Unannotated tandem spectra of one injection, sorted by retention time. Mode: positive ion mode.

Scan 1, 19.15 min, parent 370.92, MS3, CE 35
STRONG (above 15% of base peak) at m/z 209.1396, 289.1476, 304.0388, 324.5740, 325.4802, 334.4403, 352.1036.
WEAK (below 15%) at m/z 145.0744, 281.7032, 340.3903.

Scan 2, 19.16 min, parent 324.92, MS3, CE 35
STRONG (above 15% of base peak) at m/z 122.7429, 144.9068, 162.9785, 270.7255, 288.5916.
WEAK (below 15%) at m/z 162.1598, 271.3492.

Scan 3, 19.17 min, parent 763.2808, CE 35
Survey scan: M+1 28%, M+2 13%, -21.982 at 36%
STRONG (above 15% of base peak) at m/z 393.3120.
WEAK (below 15%) at m/z 726.7801.

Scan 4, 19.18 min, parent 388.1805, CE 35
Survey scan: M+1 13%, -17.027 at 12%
STRONG (above 15% of base peak) at m/z 208.7901, 324.9299, 370.2174, 370.8416.
WEAK (below 15%) at m/z 144.8526, 162.8734, 288.8611.

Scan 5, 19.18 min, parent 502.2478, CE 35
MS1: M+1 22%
STRONG (above 15% of base peak) at m/z 250.1337, 290.1587, 321.2051, 325.0429, 357.1279, 398.0763, 400.2936, 411.1357, 430.0739, 433.1555, 453.5005, 456.2754, 464.0899, 483.1951, 484.3479, 492.6781, 494.0338.
WEAK (below 15%) at m/z 268.8661, 273.2000, 277.0672, 294.1826, 309.1758, 321.8299, 331.1775, 366.0716, 374.2086, 383.7463, 400.9928, 405.0732, 441.8732, 466.1196, 467.0083, 471.0668, 473.4461, 485.4452, 490.8682.

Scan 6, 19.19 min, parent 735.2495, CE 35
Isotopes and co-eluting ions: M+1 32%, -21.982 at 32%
STRONG (above 15% of base peak) at m/z 365.2084, 393.2430.

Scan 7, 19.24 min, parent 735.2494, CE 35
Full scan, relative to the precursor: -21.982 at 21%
STRONG (above 15% of base peak) at m/z 365.1379, 393.2687.
WEAK (below 15%) at m/z 305.1371, 379.7192, 483.4139, 586.5600, 699.1307, 717.5477.

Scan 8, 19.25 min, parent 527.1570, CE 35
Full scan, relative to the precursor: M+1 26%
STRONG (above 15% of base peak) at m/z 347.2300, 365.1722, 467.2570.
WEAK (below 15%) at m/z 202.9881, 275.0117, 366.1669, 437.3373, 509.3405.

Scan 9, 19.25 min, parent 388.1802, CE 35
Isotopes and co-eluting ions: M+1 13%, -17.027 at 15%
STRONG (above 15% of base peak) at m/z 208.7824, 324.9782, 370.7868.
WEAK (below 15%) at m/z 162.9621, 226.0259, 244.2325, 297.9928, 352.2674, 369.9328, 381.9279.

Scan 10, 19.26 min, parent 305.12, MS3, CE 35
STRONG (above 15% of base peak) at m/z 143.0115, 149.7007, 245.0004, 287.1920.
WEAK (below 15%) at m/z 184.9870.

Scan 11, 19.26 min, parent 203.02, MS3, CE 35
STRONG (above 15% of base peak) at m/z 112.8567, 142.9397, 151.2605.

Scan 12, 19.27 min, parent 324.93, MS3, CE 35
STRONG (above 15% of base peak) at m/z 144.6985, 162.8747, 252.9767, 271.0210, 288.6448, 306.9854.
WEAK (below 15%) at m/z 127.2460, 162.2117, 240.9615, 276.2458.

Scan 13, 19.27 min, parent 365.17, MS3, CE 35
STRONG (above 15% of base peak) at m/z 184.9771, 202.9890, 305.1465, 347.2437.
WEAK (below 15%) at m/z 275.2050, 288.8150, 348.2861.

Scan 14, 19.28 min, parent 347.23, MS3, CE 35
STRONG (above 15% of base peak) at m/z 185.0831, 186.1689, 203.0111.

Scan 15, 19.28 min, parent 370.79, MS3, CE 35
STRONG (above 15% of base peak) at m/z 169.2432, 209.0366, 223.9388, 326.2488, 333.9092, 335.4749, 352.2779.
WEAK (below 15%) at m/z 256.0124, 272.4178.

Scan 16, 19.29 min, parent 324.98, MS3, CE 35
STRONG (above 15% of base peak) at m/z 144.7208, 162.8116, 252.8442.

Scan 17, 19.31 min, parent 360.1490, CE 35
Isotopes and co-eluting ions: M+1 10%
STRONG (above 15% of base peak) at m/z 324.8615.
WEAK (below 15%) at m/z 162.8568, 288.8958, 342.0502, 342.8855.

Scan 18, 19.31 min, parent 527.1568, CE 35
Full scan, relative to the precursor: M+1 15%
STRONG (above 15% of base peak) at m/z 347.1504, 365.1270, 467.2816.
WEAK (below 15%) at m/z 366.1710, 407.3541, 437.2165, 468.1714, 509.3391.

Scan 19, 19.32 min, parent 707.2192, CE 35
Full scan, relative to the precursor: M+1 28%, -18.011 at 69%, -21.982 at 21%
STRONG (above 15% of base peak) at m/z 365.1876.
WEAK (below 15%) at m/z 684.3533.

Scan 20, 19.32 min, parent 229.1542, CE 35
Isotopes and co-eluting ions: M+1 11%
STRONG (above 15% of base peak) at m/z 141.9576, 170.1008.
WEAK (below 15%) at m/z 69.9439, 113.9460, 123.9794, 125.9351, 146.9948, 182.9438, 211.1913.

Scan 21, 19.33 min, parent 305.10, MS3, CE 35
STRONG (above 15% of base peak) at m/z 245.2058.
WEAK (below 15%) at m/z 143.0882, 184.9315, 259.0088, 275.1794, 287.3636.

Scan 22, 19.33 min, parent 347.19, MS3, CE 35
STRONG (above 15% of base peak) at m/z 185.1148, 203.2162, 246.9380, 299.2930, 317.1270.
WEAK (below 15%) at m/z 154.1442, 186.1434, 202.2299, 329.3685.

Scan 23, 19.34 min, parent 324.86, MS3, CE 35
STRONG (above 15% of base peak) at m/z 126.6878, 145.0318, 162.8535, 270.9212, 288.9216, 306.7661.

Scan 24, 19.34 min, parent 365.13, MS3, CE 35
STRONG (above 15% of base peak) at m/z 184.8620, 202.9738, 275.0845, 305.1731, 347.3499.
WEAK (below 15%) at m/z 245.0804, 276.1489, 303.2018.

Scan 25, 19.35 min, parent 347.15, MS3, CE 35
STRONG (above 15% of base peak) at m/z 185.1102.

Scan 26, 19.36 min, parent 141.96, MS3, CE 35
STRONG (above 15% of base peak) at m/z 69.9155, 113.9894.
WEAK (below 15%) at m/z 96.0441, 112.5206.

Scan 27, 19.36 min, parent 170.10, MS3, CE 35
STRONG (above 15% of base peak) at m/z 114.1245, 124.0820, 142.1165.

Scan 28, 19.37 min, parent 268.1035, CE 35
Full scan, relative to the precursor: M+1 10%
STRONG (above 15% of base peak) at m/z 135.9669.

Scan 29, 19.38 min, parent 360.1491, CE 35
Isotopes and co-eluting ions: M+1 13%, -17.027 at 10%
STRONG (above 15% of base peak) at m/z 324.3496, 324.9891.
WEAK (below 15%) at m/z 162.8716, 288.9586, 341.3643, 342.1291, 342.9585.

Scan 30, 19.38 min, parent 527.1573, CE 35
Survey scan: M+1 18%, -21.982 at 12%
STRONG (above 15% of base peak) at m/z 347.2357, 365.1974, 467.2104.
WEAK (below 15%) at m/z 185.1793, 348.3735, 437.0883, 509.1455, 510.3768.

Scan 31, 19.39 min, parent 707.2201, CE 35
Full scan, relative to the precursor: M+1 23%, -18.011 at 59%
STRONG (above 15% of base peak) at m/z 365.2435.
WEAK (below 15%) at m/z 527.4482, 559.0522.

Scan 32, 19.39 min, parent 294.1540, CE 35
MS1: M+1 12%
STRONG (above 15% of base peak) at m/z 276.1111.

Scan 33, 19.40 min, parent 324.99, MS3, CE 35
STRONG (above 15% of base peak) at m/z 116.9162, 144.8553, 162.9050, 271.0283, 288.5769.
WEAK (below 15%) at m/z 96.8586, 246.4839, 289.3065.

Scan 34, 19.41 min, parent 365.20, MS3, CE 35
STRONG (above 15% of base peak) at m/z 184.9928, 203.0525, 275.2895, 305.1784.
WEAK (below 15%) at m/z 110.5564, 245.2554, 347.2602.

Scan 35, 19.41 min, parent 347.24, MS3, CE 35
STRONG (above 15% of base peak) at m/z 185.0018.
WEAK (below 15%) at m/z 85.8697, 259.1063, 329.3101.

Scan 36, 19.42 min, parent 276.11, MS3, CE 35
STRONG (above 15% of base peak) at m/z 230.2342, 248.0797, 258.1190.
WEAK (below 15%) at m/z 132.0077, 143.9717.

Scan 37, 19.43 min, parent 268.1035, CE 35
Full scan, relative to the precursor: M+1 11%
STRONG (above 15% of base peak) at m/z 135.9476.

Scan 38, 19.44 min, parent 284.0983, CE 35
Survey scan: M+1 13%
STRONG (above 15% of base peak) at m/z 151.9391.

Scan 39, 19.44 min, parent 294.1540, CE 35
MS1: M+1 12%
STRONG (above 15% of base peak) at m/z 276.1337.

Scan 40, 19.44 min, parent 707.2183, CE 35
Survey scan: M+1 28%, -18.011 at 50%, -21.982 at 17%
STRONG (above 15% of base peak) at m/z 365.1855.
WEAK (below 15%) at m/z 545.2230, 670.9766, 696.0688.

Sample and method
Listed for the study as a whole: food metagenome, blank sample
Mass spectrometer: LTQ-FT (Thermo Fisher Scientific)
Sample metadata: organism: food metagenome; food: Bread
Project: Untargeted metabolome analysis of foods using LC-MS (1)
